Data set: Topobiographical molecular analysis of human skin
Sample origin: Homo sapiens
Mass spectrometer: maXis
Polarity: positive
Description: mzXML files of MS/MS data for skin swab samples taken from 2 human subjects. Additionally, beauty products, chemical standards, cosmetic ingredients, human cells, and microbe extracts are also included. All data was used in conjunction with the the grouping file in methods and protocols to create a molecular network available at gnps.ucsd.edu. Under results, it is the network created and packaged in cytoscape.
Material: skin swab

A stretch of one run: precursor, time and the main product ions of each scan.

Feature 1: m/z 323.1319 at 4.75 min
Product m/z | 105.033 | 111.044 | 177.089 | 178.091 | 195.102 | 201.109 | 218.138 | 221.117 | 223.105 | 266.257 | 273.103 | 285.275 | 289.184 | 301.675 | 303.287 | 314.168 | 321.103 | 321.201
RA | 28 | 4 | 100 | 8 | 6 | 12 | 4 | 4 | 4 | 4 | 4 | 8 | 5 | 4 | 6 | 4 | 6 | 6

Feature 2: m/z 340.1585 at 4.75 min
Product m/z | 105.032 | 106.038 | 123.040 | 129.053 | 134.074 | 163.073 | 177.090 | 178.094 | 189.013 | 195.099 | 196.105 | 201.111 | 234.109 | 243.076 | 279.059 | 307.184 | 337.103 | 338.105
RA | 34 | 7 | 14 | 8 | 5 | 58 | 100 | 16 | 5 | 7 | 5 | 18 | 5 | 5 | 5 | 6 | 6 | 28

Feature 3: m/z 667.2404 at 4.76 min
Product m/z | 101.059 | 111.042 | 127.073 | 155.069 | 156.071 | 171.117 | 173.081 | 188.101 | 199.096 | 217.104 | 221.114 | 289.135 | 345.128 | 347.201 | 365.130 | 649.303 | 650.310 | 651.315
RA | 4 | 22 | 4 | 73 | 6 | 5 | 13 | 4 | 6 | 11 | 4 | 4 | 9 | 4 | 8 | 100 | 26 | 10

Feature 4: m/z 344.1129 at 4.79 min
Product m/z | 105.032 | 109.029 | 145.019 | 155.069 | 163.026 | 163.074 | 164.078 | 173.075 | 181.036 | 185.048 | 251.079 | 252.079 | 255.053 | 273.061 | 274.065 | 291.073 | 301.138 | 309.207
RA | 23 | 6 | 8 | 27 | 17 | 100 | 21 | 6 | 9 | 6 | 22 | 6 | 6 | 7 | 7 | 6 | 7 | 5

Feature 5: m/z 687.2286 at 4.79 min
Product m/z | 163.073 | 213.149 | 225.126 | 240.091 | 285.002 | 305.187 | 333.177 | 336.141 | 361.154 | 365.189 | 369.075 | 429.266 | 465.289 | 529.835 | 533.704 | 548.224 | 573.693 | 642.368
RA | 100 | 65 | 70 | 62 | 78 | 65 | 70 | 65 | 68 | 89 | 62 | 86 | 65 | 62 | 78 | 76 | 70 | 62

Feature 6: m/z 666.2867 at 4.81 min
Product m/z | 111.041 | 137.062 | 155.068 | 156.068 | 173.078 | 217.106 | 221.108 | 243.098 | 321.203 | 339.089 | 365.134 | 513.240 | 518.827 | 540.972 | 647.395 | 649.305 | 650.307 | 651.312
RA | 12 | 8 | 74 | 14 | 22 | 12 | 7 | 7 | 10 | 8 | 15 | 7 | 7 | 7 | 7 | 100 | 67 | 13

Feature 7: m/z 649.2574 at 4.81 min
Product m/z | 105.033 | 111.046 | 149.058 | 155.068 | 173.081 | 221.135 | 247.088 | 263.071 | 289.293 | 319.185 | 335.216 | 336.219 | 336.944 | 337.102 | 337.232 | 338.104 | 365.136 | 605.285
RA | 7 | 9 | 12 | 20 | 7 | 7 | 7 | 9 | 7 | 8 | 44 | 9 | 7 | 100 | 10 | 29 | 15 | 7

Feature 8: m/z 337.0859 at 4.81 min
Product m/z | 101.057 | 121.100 | 139.073 | 165.065 | 223.203 | 230.114 | 236.060 | 240.113 | 245.192 | 301.078 | 317.217 | 317.288 | 318.152 | 320.194 | 335.140 | 335.175 | 335.218 | 335.298
RA | 6 | 7 | 6 | 8 | 7 | 6 | 7 | 8 | 7 | 6 | 11 | 7 | 6 | 6 | 7 | 7 | 100 | 7

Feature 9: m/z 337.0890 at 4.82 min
Product m/z | 105.031 | 120.054 | 131.086 | 145.102 | 147.118 | 157.064 | 189.043 | 247.029 | 255.049 | 257.988 | 277.255 | 291.133 | 316.271 | 317.171 | 334.205 | 335.182 | 335.219 | 335.299
RA | 16 | 8 | 8 | 10 | 10 | 9 | 10 | 7 | 7 | 9 | 7 | 11 | 7 | 7 | 9 | 14 | 100 | 10

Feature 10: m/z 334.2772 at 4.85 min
Product m/z | 105.031 | 105.069 | 120.085 | 143.083 | 149.057 | 150.063 | 151.065 | 190.091 | 195.102 | 223.087 | 241.192 | 255.134 | 280.229 | 297.152 | 316.287 | 319.192 | 332.057 | 332.314
RA | 37 | 6 | 7 | 7 | 100 | 9 | 7 | 7 | 6 | 7 | 6 | 6 | 7 | 7 | 16 | 7 | 9 | 29

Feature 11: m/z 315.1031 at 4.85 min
Product m/z | 105.033 | 106.038 | 113.096 | 149.059 | 150.062 | 161.071 | 166.129 | 177.090 | 191.016 | 193.165 | 223.090 | 237.184 | 249.177 | 261.040 | 283.069 | 284.110 | 293.145 | 301.044
RA | 90 | 8 | 10 | 100 | 24 | 9 | 7 | 37 | 8 | 7 | 7 | 8 | 10 | 8 | 9 | 8 | 8 | 8

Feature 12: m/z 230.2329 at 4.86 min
Product m/z | 105.033 | 107.083 | 107.929 | 135.098 | 137.055 | 147.082 | 149.056 | 155.065 | 160.076 | 163.945 | 191.101 | 197.016 | 199.076
RA | 52 | 60 | 45 | 48 | 52 | 48 | 52 | 45 | 48 | 55 | 48 | 100 | 52
